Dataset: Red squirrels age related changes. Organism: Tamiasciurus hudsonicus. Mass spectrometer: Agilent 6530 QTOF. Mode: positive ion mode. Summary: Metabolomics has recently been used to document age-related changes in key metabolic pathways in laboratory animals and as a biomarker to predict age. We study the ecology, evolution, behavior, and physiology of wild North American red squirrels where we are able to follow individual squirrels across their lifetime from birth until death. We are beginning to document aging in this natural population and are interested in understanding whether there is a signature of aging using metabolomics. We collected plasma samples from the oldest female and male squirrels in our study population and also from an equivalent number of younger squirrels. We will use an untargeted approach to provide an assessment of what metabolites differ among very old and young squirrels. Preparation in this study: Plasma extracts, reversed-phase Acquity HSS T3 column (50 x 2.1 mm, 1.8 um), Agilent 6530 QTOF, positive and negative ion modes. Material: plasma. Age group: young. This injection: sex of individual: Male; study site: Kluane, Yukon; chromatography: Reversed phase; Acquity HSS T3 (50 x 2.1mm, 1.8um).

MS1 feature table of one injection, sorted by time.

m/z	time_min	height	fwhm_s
296.147	22.28	4.2e3	3
598.270	22.28	3.6e3	7
586.311	22.28	3.3e3	4
767.502	22.28	3.3e3	2
275.136	22.28	3.1e3	2
524.800	22.29	1.8e4	5
765.988	22.29	1.6e4	2
771.475	22.29	9.8e3	4
770.964	22.29	8.1e3	4
523.802	22.29	6.2e3	3
770.464	22.29	3.5e3	4
416.771	22.29	3.3e3	7
478.327	22.30	7.8e3	4
815.514	22.30	3.2e3	5
567.283	22.32	1.2e4	4
611.309	22.33	1.7e4	3
775.985	22.33	9.9e3	3
971.610	22.33	6.3e3	4
784.970	22.33	4.0e3	4
803.359	22.33	3.3e3	3
655.335	22.34	1.5e4	3
975.643	22.34	1.4e4	3
537.309	22.34	7.1e3	3
997.627	22.34	6.3e3	3
778.991	22.34	5.4e3	3
650.386	22.34	5.2e3	5
796.974	22.34	4.6e3	3
606.355	22.34	4.4e3	3
562.330	22.34	3.6e3	5
891.406	22.34	3.5e3	3
699.362	22.35	1.3e4	3
743.389	22.35	1.1e4	3
787.987	22.35	8.4e3	3
787.417	22.35	8.0e3	3
549.328	22.35	7.9e3	5
476.277	22.35	7.8e3	4
800.991	22.35	4.8e3	3
790.991	22.35	4.5e3	4
468.350	22.35	3.8e3	3
694.407	22.35	3.6e3	4
779.984	22.35	3.4e3	4
738.439	22.35	3.3e3	5
813.492	22.35	3.1e3	8
935.434	22.35	2.8e3	3
831.445	22.36	5.3e3	3
549.808	22.36	5.2e3	3
580.302	22.36	4.9e3	4
875.468	22.36	3.1e3	3
804.494	22.36	2.8e3	10
782.461	22.36	2.7e3	4
526.295	22.37	1.2e4	3
301.642	22.37	8.4e3	4
565.328	22.37	5.9e3	5
351.252	22.37	4.1e3	4
302.640	22.37	4.0e3	4
300.642	22.37	3.4e3	4
484.436	22.37	1.4e4	3
341.267	22.37	9.4e3	3
462.299	22.37	8.4e3	3
329.178	22.37	7.0e3	4
595.377	22.37	5.8e3	4
648.386	22.37	5.6e3	3
309.137	22.37	2.7e3	2
304.655	22.38	1.4e4	3
141.959	22.38	1.0e4	4
529.330	22.38	9.5e3	3
534.347	22.38	7.8e3	4
299.258	22.38	6.8e3	4
335.255	22.38	5.3e3	4
556.330	22.38	4.3e3	3
116.986	22.38	4.1e3	4
101.965	22.38	4.0e3	5
577.322	22.38	3.8e3	2
586.312	22.38	3.8e3	5
411.322	22.38	3.7e3	2
311.248	22.38	3.6e3	5
168.983	22.38	3.2e3	4
182.981	22.38	3.1e3	5
167.012	22.38	3.1e3	4
126.986	22.38	2.9e3	4
357.242	22.38	2.8e3	2
349.270	22.38	2.8e3	3
279.645	22.38	2.6e3	3
385.293	22.39	1.7e4	3
280.263	22.39	1.1e4	2
145.955	22.39	1.1e4	5
99.970	22.39	9.9e3	5
536.368	22.39	9.1e3	2
309.241	22.39	8.9e3	2
140.995	22.39	8.7e3	4
302.245	22.39	6.6e3	2
269.246	22.39	4.9e3	2
313.643	22.39	4.8e3	2
558.349	22.39	4.3e3	2
142.990	22.39	3.6e3	5
283.262	22.39	3.0e3	3
487.351	22.39	2.7e3	5
429.319	22.40	1.7e4	3
532.337	22.40	9.5e3	5
471.347	22.40	8.6e3	2
